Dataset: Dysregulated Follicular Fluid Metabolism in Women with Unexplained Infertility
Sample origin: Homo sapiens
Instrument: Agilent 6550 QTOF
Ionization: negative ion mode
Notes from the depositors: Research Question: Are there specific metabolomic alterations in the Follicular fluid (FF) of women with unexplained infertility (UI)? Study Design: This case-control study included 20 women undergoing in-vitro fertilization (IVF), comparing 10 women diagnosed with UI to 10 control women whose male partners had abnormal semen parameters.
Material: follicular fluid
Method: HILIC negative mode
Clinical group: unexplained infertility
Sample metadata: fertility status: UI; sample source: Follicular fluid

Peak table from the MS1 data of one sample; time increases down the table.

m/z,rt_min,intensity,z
986.0260,0.46,6.3e2,-
172.8268,0.55,1.2e3,-
871.0120,0.55,9.9e2,-
633.0069,0.55,9.1e2,-
307.0458,0.55,8.1e2,-
452.9944,0.55,7.9e2,-
350.9852,0.55,7.7e2,-
826.0161,0.55,6.7e2,-
649.0062,0.55,6.7e2,-
966.0357,0.55,6.2e2,-
331.0866,0.56,1.5e3,-
673.0051,0.56,8.7e2,-
129.0101,0.56,8.6e2,-
442.0985,0.56,7.3e2,-
944.0388,0.56,7.1e2,-
384.1360,0.56,7.0e2,-
171.0116,0.58,1.1e3,-
939.0291,0.58,1.0e3,1
995.0396,0.58,9.2e2,-
398.1557,0.58,8.7e2,-
721.0122,0.58,8.4e2,-
661.0118,0.58,7.9e2,-
282.7727,0.58,7.5e2,-
866.0238,0.58,6.8e2,-
956.0301,0.58,6.4e2,-
707.0149,0.60,9.3e2,-
737.0121,0.60,9.1e2,-
751.0051,0.60,8.7e2,-
254.0412,0.60,7.5e2,-
938.0364,0.60,6.6e2,-
925.0288,0.61,1.0e3,-
330.0818,0.61,8.3e2,-
892.0296,0.61,8.0e2,-
770.0206,0.61,7.5e2,-
854.0220,0.61,6.7e2,-
825.0193,0.63,1.0e3,-
617.0075,0.63,8.4e2,-
512.9995,0.63,8.0e2,-
968.0368,0.63,7.7e2,-
424.0895,0.63,7.6e2,-
